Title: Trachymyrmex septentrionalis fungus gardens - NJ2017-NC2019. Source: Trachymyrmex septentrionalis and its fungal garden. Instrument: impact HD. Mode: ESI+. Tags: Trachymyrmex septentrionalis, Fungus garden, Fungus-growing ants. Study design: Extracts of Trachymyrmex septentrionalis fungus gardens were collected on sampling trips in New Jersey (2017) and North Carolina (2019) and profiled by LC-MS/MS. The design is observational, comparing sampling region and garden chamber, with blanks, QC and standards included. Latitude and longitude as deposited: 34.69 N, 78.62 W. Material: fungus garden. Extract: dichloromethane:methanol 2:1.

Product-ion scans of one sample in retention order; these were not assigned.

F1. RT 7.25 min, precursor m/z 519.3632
169.0262,22
225.0251,2
451.3098,2
459.3397,16
460.3437,7
516.3754,2
516.4263,2
517.2920,3
517.3715,9
517.4465,3
519.3631,100

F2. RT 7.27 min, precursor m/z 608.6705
296.3195,23
297.3232,5
300.3147,3
324.3527,1
338.3708,1
352.3857,22
353.3890,6
354.3947,1
356.3804,2
590.6592,7
591.6615,3
608.6706,100

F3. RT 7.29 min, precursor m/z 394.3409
95.0535,1
105.0422,1
133.0779,1
134.0717,17
135.0734,1
145.0767,1
157.0746,1
159.0954,1
252.1530,1
322.2432,3
323.2489,4
324.2545,1
394.3408,100

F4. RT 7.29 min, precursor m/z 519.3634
121.0366,2
169.0268,23
187.0380,2
195.0824,3
451.2951,3
459.3411,10
460.3415,5
516.3774,8
517.3689,7
517.4255,7
517.5125,2
519.3610,100

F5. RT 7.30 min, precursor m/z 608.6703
296.3200,22
297.3235,5
300.3156,3
324.3524,1
338.3697,1
352.3857,21
353.3892,6
356.3799,3
590.6603,7
591.6633,4
608.6703,100

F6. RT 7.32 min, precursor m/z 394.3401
95.0558,4
107.0578,3
123.0933,3
134.0722,15
145.0777,5
147.0921,4
149.1089,3
159.0954,5
213.1452,3
322.2441,4
323.2527,2
337.1584,3
394.3401,100

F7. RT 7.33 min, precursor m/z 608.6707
282.3034,1
296.3201,21
297.3234,5
300.3146,2
324.3546,2
352.3852,20
353.3885,5
356.3813,2
590.6592,8
591.6620,3
592.6666,1
608.6696,100

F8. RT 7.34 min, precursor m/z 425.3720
95.0571,29
109.0738,27
121.0749,37
135.0923,35
147.0930,22
149.1090,33
161.1097,24
165.0698,100
175.1279,23
177.0704,27
189.1445,30
191.1611,23
203.1605,26
425.3715,23

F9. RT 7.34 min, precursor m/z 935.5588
503.2421,11
552.2365,28
589.2488,19
607.2554,74
608.2573,36
609.2656,13
638.2712,46
639.2774,14
693.2941,32
694.2933,10
917.5491,12
918.5520,19
933.5659,19
935.5590,100

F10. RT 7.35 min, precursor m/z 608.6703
282.3035,1
296.3202,22
297.3224,5
300.3168,3
324.3558,1
338.3678,1
352.3852,21
353.3897,6
356.3824,2
590.6592,7
591.6604,3
608.6703,100

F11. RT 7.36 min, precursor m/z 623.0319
289.9315,6
331.9439,9
351.9522,7
393.9633,21
413.9698,11
415.9674,12
455.9821,16
457.9783,5
475.9911,16
477.9853,33
540.0032,84
541.0083,9
558.0149,27
623.0311,100

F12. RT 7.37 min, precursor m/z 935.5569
552.2336,18
579.2670,14
589.2474,15
607.2557,70
608.2601,29
638.2733,27
639.2806,14
693.2914,30
694.2947,20
918.5511,14
919.5543,16
932.5588,13
933.5609,19
935.5592,100

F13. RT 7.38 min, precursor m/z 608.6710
282.3028,1
296.3200,24
297.3234,6
300.3161,3
324.3526,1
338.3678,2
352.3858,22
353.3905,6
356.3797,2
590.6606,8
591.6622,3
592.6662,1
608.6703,100

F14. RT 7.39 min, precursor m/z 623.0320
289.9308,4
331.9453,11
351.9507,7
393.9640,17
413.9719,12
415.9670,12
455.9844,18
475.9912,19
477.9855,32
540.0038,79
541.0071,11
558.0140,25
621.4505,4
623.0322,100

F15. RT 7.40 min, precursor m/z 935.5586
503.2419,18
504.2462,13
552.2351,18
553.2383,11
589.2458,16
607.2540,68
608.2597,28
638.2762,33
693.2982,29
694.2990,14
917.5414,11
918.5585,22
933.5614,25
935.5588,100

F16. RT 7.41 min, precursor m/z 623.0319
289.9318,6
331.9433,12
351.9514,8
393.9644,23
413.9697,11
415.9660,14
455.9814,18
475.9911,22
477.9858,35
540.0052,89
541.0048,9
558.0144,31
621.4493,8
623.0317,100

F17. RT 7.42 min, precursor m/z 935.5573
503.2390,34
552.2438,13
575.2672,16
589.2387,26
590.2437,13
607.2574,67
608.2577,30
609.2227,18
693.2991,22
694.2961,14
918.5577,18
932.5629,21
933.5538,24
935.5560,100

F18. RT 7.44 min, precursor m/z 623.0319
289.9323,8
331.9445,12
351.9500,8
393.9639,20
413.9709,12
415.9680,11
455.9825,18
457.9790,7
475.9888,20
477.9857,34
540.0046,100
541.0067,10
558.0159,32
623.0311,98

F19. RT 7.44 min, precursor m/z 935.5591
503.2451,27
550.2173,19
591.2549,21
607.2492,32
608.2632,20
609.2305,24
638.2734,18
661.3047,21
693.2877,19
915.5406,20
931.5669,17
932.5644,17
933.5406,58
935.5571,100

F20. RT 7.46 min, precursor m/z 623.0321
289.9306,6
331.9436,11
351.9514,6
393.9631,24
413.9702,15
415.9660,13
455.9833,17
475.9904,22
477.9853,37
540.0038,90
541.0056,11
558.0145,31
621.4502,7
623.0330,100

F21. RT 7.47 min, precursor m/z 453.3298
71.0522,7
109.0743,9
121.0749,10
187.0179,100
188.0191,12
205.0307,9
226.1976,7
411.3564,6
450.3939,7
451.2560,13
453.3316,9

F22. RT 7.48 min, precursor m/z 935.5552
503.2430,50
521.2105,22
550.2202,38
551.2242,22
575.2618,23
607.2516,46
608.2552,22
623.2460,20
636.2578,45
637.2578,21
915.5315,28
917.5505,33
933.5431,100
935.5557,87

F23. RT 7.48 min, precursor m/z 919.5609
520.2400,20
536.2431,17
575.2637,26
593.2729,13
606.2797,14
607.2575,27
661.3073,15
901.5602,22
902.5472,21
903.5385,13
904.5383,11
916.5694,10
917.5605,36
919.5617,100

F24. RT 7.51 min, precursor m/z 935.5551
490.1987,11
503.2398,20
549.2129,17
550.2217,45
551.2258,18
605.2350,17
607.2514,26
636.2590,39
637.2620,16
915.5266,11
916.5351,23
917.5446,14
933.5418,100
935.5507,49

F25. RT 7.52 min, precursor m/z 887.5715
515.2499,4
547.2669,15
548.2665,7
575.2651,44
576.2687,19
577.2689,4
593.2748,6
607.2551,11
608.2586,5
825.5339,6
827.5522,7
828.5516,4
885.5565,87
887.5712,100

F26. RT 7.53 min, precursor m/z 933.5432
490.1955,16
503.2386,25
550.2168,45
551.2206,14
605.2365,23
606.2441,16
607.2542,26
608.2620,14
636.2594,51
637.2632,27
916.5372,23
917.5408,16
931.5611,24
933.5460,100

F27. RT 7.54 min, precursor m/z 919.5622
520.2482,18
536.2391,32
538.2189,17
575.2607,44
591.2560,17
606.2805,23
607.2536,18
622.2762,18
624.2591,33
661.3081,25
901.5472,16
902.5507,25
917.5466,66
919.5606,100

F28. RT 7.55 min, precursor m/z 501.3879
469.3600,52
470.3632,20
471.3700,3
501.3886,100

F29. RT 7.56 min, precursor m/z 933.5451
503.2446,22
545.2167,13
550.2186,37
578.2504,13
605.2401,62
606.2403,30
607.2537,18
636.2565,40
637.2610,16
691.2720,16
915.5246,17
916.5316,18
931.5621,17
933.5435,100

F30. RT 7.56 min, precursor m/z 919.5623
520.2451,16
575.2627,34
591.2571,19
592.2643,12
593.2444,11
606.2823,32
607.2578,13
622.2731,17
624.2590,15
661.3041,34
901.5581,14
903.5657,11
917.5467,70
919.5637,100

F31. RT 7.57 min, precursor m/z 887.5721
515.2426,8
547.2348,10
547.2693,16
548.2717,5
575.2651,36
576.2668,18
593.2745,6
607.2572,14
608.2582,6
825.5430,9
826.5404,5
827.5554,6
885.5576,100
887.5704,77

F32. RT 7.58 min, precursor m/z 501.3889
469.3622,69
470.3643,35
471.3709,3
487.3696,3
498.3982,5
499.3605,4
499.4173,4
499.4829,3
501.3868,100

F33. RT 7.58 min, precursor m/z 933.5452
503.2390,35
545.2115,28
549.2078,17
550.2206,35
605.2383,80
606.2397,49
607.2469,28
636.2550,38
691.2841,39
692.2833,17
916.5463,18
917.5455,17
931.5596,33
933.5417,100

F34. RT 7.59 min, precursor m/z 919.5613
520.2419,15
536.2399,22
575.2678,31
576.2650,18
591.2579,37
593.2371,24
607.2578,17
622.2745,22
625.2629,16
661.3022,33
901.5493,16
902.5584,15
917.5511,100
919.5592,89

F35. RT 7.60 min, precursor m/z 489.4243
109.0732,2
147.0956,3
179.0523,3
209.0602,3
447.3642,3
448.3711,2
487.3223,5
487.3594,11
487.4083,49
489.4223,100

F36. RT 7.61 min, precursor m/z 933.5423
503.2426,22
504.2385,9
545.2178,20
577.2463,11
605.2396,100
606.2404,36
607.2474,26
608.2575,14
621.2361,8
636.2540,10
691.2763,29
692.2816,15
931.5635,20
933.5406,45

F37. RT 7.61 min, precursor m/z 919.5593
575.2621,18
591.2243,12
591.2600,30
592.2461,10
593.2377,16
605.2418,9
635.2852,13
661.2996,12
677.3014,19
679.2832,18
901.5486,10
902.5649,10
917.5494,100
919.5565,58

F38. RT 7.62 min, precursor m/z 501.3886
123.0934,2
193.0657,2
469.3612,57
470.3664,19
498.3995,7
498.4876,3
499.2548,3
499.3997,6
501.3877,100

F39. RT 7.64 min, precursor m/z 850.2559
223.0474,23
224.0483,8
284.9962,18
299.0491,35
300.0505,8
355.0612,100
356.0637,34
357.0595,17
359.0189,28
360.0196,9
371.0935,33
372.0930,9
429.0839,18
430.0850,8

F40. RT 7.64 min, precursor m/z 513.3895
88.0466,5
102.0616,5
208.1860,8
238.1005,4
256.2498,37
257.2512,6
283.2494,37
284.2514,8
481.3627,69
482.3662,33
483.3676,8
511.4003,5
511.4849,4
513.3890,100

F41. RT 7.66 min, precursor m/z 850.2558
167.0350,9
223.0483,20
284.9973,16
299.0504,39
355.0617,100
356.0627,31
357.0607,21
359.0193,30
360.0217,12
371.0924,31
372.0922,11
373.0764,10
429.0838,25
430.0845,10

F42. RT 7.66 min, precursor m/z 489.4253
471.2993,6
486.3420,8
487.2961,6
487.4104,73
489.4259,100

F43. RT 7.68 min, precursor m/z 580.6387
268.2865,6
269.2923,1
296.3196,19
297.3224,4
300.3148,2
324.3523,16
325.3539,4
328.3464,2
352.3847,8
353.3828,2
562.6271,8
563.6318,4
578.6578,25
580.6390,100

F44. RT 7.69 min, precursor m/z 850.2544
223.0467,22
281.0388,9
284.9979,22
299.0517,25
355.0616,100
356.0623,24
357.0587,15
359.0203,30
360.0219,10
371.0952,23
372.0924,13
373.0898,9
429.0870,18
445.1220,14

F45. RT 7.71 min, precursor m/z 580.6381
268.2858,7
269.2907,2
282.3063,1
296.3201,21
297.3258,4
300.3160,2
324.3532,19
325.3554,6
328.3502,3
352.3855,5
562.6261,8
563.6310,4
578.6596,26
580.6386,100

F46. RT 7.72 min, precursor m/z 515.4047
256.2489,6
283.2523,4
481.3604,12
482.3624,4
483.3777,60
484.3809,19
485.3846,4
512.5037,3
513.3911,13
515.4047,100

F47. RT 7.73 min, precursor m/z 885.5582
515.2372,4
547.2341,14
548.2379,5
575.2624,21
576.2664,9
606.2434,4
607.2549,19
608.2592,9
825.5407,8
826.5462,3
827.5438,6
882.6685,8
883.6748,4
885.5555,100

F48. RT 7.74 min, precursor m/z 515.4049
256.2511,4
483.3779,69
484.3812,21
485.3849,4
515.4040,100

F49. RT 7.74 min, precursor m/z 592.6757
85.0713,1
284.3180,1
311.2809,1
340.3563,1
352.3878,1
533.2553,1
589.3930,1
589.4493,1
592.6759,100

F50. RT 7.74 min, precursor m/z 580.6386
268.2874,7
296.3206,17
297.3230,3
300.3195,2
324.3516,21
325.3557,4
328.3493,2
352.3860,6
353.3911,2
515.4001,2
562.6294,7
563.6320,3
578.6573,23
580.6388,100

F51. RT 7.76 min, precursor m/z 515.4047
483.3781,66
484.3814,25
485.3828,4
515.4050,100

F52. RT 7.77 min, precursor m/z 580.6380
268.2879,8
296.3199,19
297.3206,5
300.3134,3
324.3534,16
325.3544,3
328.3459,2
352.3853,5
515.4050,2
562.6276,7
563.6339,3
577.3957,2
578.6583,23
580.6385,100

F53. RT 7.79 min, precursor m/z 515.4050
483.3779,65
484.3810,24
485.3858,4
515.4047,100

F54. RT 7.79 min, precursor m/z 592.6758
311.2873,1
340.3851,1
533.2460,1
589.4225,1
589.4733,1
590.4418,1
590.4824,1
592.6753,100

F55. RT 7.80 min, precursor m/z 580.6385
268.2871,9
296.3203,22
297.3217,3
300.3193,2
324.3531,17
325.3567,4
328.3466,2
352.3844,6
515.4017,4
562.6256,8
563.6268,3
578.5854,2
578.6594,27
580.6376,100

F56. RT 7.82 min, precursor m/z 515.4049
483.3779,66
484.3816,22
485.3849,4
515.4045,100

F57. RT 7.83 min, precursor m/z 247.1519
107.0330,11
124.0611,100
125.0645,11
148.0637,37
165.0920,9

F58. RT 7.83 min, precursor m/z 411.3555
95.0554,8
107.0577,15
121.0749,11
133.0794,8
135.0918,13
145.0786,9
157.0793,10
161.0750,9
163.1279,10
175.0917,14
275.2658,8
393.3497,11
409.2178,13
411.3564,100

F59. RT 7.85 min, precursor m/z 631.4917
223.0447,5
284.9974,5
319.2137,30
355.0588,8
375.2427,12
474.3114,20
475.3158,7
530.3716,11
586.4383,16
587.4404,6
629.3728,14
629.4743,11
629.5284,14
631.4919,100

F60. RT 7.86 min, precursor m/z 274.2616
88.0437,13
106.0578,7
230.1282,5
230.2355,11
256.2516,17
274.2609,100

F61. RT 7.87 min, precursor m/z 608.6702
282.3033,1
296.3200,22
297.3234,5
300.3144,2
324.3524,1
338.3702,1
352.3853,19
353.3872,5
356.3810,2
590.6594,8
591.6632,3
608.6702,100

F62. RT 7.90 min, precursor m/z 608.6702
296.3199,23
297.3231,5
300.3145,2
324.3530,1
338.3709,1
352.3852,23
353.3881,6
356.3791,2
590.6595,7
591.6631,4
608.6705,100

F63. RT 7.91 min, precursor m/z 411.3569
81.0384,10
95.0557,10
119.0596,17
121.0744,13
135.0961,10
149.0728,10
149.1097,16
159.0932,7
163.1264,16
237.0936,12
275.2600,18
351.1715,7
409.2072,10
411.3561,100

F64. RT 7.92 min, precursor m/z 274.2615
88.0452,7
100.0484,6
106.0583,20
148.0659,6
212.2206,7
256.2486,19
272.2434,6
274.2622,100

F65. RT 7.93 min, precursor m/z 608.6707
282.3030,1
296.3198,23
297.3241,4
300.3150,3
324.3516,2
338.3688,1
352.3858,21
353.3895,5
356.3820,2
590.6599,7
591.6643,3
608.6700,100

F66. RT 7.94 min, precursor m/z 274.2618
88.0456,10
150.0802,6
212.2163,5
230.2361,6
256.2515,14
274.2615,100

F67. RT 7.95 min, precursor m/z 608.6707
296.3199,23
297.3240,5
300.3153,3
324.3545,2
338.3675,1
352.3854,20
353.3885,5
356.3814,2
590.6603,6
591.6634,3
608.6699,100

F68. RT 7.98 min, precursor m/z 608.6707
282.3023,1
296.3197,23
297.3223,5
300.3139,3
324.3536,1
338.3670,1
352.3857,20
353.3887,5
354.3921,1
356.3808,3
590.6591,8
591.6649,4
608.6703,100

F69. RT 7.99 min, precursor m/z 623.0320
331.9446,10
351.9511,6
393.9633,18
413.9707,13
415.9660,11
455.9826,14
457.9787,6
475.9883,21
477.9842,43
540.0033,97
541.0076,10
558.0137,35
620.7095,10
623.0315,100

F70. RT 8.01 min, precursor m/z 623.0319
289.9305,7
331.9445,11
351.9496,7
393.9627,20
413.9694,11
415.9656,15
455.9840,17
475.9902,18
477.9849,33
540.0038,85
541.0060,7
558.0154,30
620.7072,8
623.0317,100

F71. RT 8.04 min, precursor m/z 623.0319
289.9320,6
331.9437,10
351.9530,7
393.9648,21
413.9710,12
415.9664,8
455.9841,14
475.9897,22
477.9867,34
540.0038,83
541.0097,7
558.0145,30
620.7067,14
623.0312,100

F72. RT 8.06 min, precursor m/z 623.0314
289.9295,7
331.9443,12
351.9525,7
393.9637,23
413.9727,13
415.9672,13
455.9817,16
475.9885,21
477.9857,40
540.0034,87
541.0072,8
558.0139,28
620.7068,11
623.0321,100

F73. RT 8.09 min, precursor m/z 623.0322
289.9316,10
331.9442,11
351.9511,8
393.9645,22
413.9702,16
415.9658,14
455.9848,21
475.9901,20
477.9863,38
540.0045,94
541.0056,12
558.0133,34
620.7106,9
623.0322,100

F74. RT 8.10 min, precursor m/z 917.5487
475.2053,14
506.2308,20
534.2277,51
535.2281,19
589.2482,18
593.2740,35
594.2849,15
607.2565,15
620.2633,64
621.2700,24
899.5300,15
900.5383,20
901.5444,24
917.5484,100

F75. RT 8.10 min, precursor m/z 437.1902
111.0887,6
181.0613,5
263.1499,5
303.1189,6
435.2112,6
435.2635,8
437.1908,100

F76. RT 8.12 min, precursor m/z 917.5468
474.2034,15
533.2164,18
534.2226,60
535.2302,24
589.2422,32
590.2446,15
593.2757,19
607.2547,17
620.2610,53
621.2653,25
899.5380,21
900.5401,20
901.5405,15
917.5461,100

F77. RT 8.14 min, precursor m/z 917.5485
474.2024,15
506.2279,19
529.2238,20
533.2167,19
534.2217,52
535.2273,19
589.2466,39
590.2461,15
593.2767,22
620.2629,57
621.2652,24
899.5351,20
900.5437,21
917.5474,100

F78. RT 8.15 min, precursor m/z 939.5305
541.1885,21
553.2226,15
554.2227,11
556.2076,54
557.2143,22
611.2255,21
641.2351,20
642.2445,68
643.2485,27
697.2721,15
921.5226,31
922.5235,23
923.5334,14
939.5298,100

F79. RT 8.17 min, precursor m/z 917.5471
474.2019,20
506.2277,17
529.2233,24
533.2174,22
534.2241,53
562.2539,15
589.2454,74
590.2451,35
620.2649,51
621.2706,22
649.2671,16
675.2862,19
900.5411,23
917.5435,100

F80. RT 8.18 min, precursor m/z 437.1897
191.0452,7
235.0807,6
249.0929,6
251.1075,5
303.1060,7
381.1841,6
435.1837,8
435.2277,11
435.2701,10
437.1886,100

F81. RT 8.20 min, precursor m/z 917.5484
474.1994,19
529.2249,22
534.2233,56
535.2291,19
562.2521,19
589.2440,91
590.2471,44
591.2522,16
620.2639,66
621.2659,21
622.2714,15
675.2804,27
900.5400,22
917.5460,100

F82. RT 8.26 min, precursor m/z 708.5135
439.2010,19
440.2050,8
495.2625,86
496.2664,28
497.2685,6
551.3274,100
552.3293,34
553.3353,5
607.3905,93
608.3943,43
609.3983,9
663.4549,70
664.4559,35
665.4587,12

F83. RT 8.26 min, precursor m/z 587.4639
123.0160,7
283.2461,7
331.2151,63
332.2162,12
487.3803,5
558.0174,14
584.4811,7
585.4201,7
585.4564,12
585.4847,11
587.4640,100

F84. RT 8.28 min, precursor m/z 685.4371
685.4370,100

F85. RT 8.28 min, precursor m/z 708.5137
439.1984,17
440.2020,4
495.2633,83
496.2668,27
497.2687,5
551.3275,100
552.3307,35
553.3343,7
607.3920,88
608.3940,42
609.3997,9
663.4547,70
664.4592,36
665.4624,7

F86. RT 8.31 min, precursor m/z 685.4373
685.4369,100

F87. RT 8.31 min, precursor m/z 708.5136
439.1981,16
495.2631,86
496.2669,26
497.2680,5
551.3267,100
552.3312,36
553.3318,6
607.3914,96
608.3951,43
609.3954,9
663.4540,78
664.4581,39
665.4608,8

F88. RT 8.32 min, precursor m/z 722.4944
495.2628,13
496.2656,4
551.3278,13
552.3306,6
607.3913,12
608.3947,5
663.4543,8
685.4376,100
686.4418,30

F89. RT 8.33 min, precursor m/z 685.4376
685.4376,100

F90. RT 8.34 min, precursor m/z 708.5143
439.1982,15
440.2018,6
495.2628,94
496.2668,32
497.2713,6
551.3275,100
552.3302,36
553.3331,9
607.3907,99
608.3942,43
609.4007,8
663.4539,76
664.4583,40
665.4631,10

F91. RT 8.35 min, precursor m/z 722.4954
495.2622,14
496.2666,4
551.3270,14
552.3309,6
607.3906,12
608.3955,5
663.4534,7
685.4368,100
686.4404,30
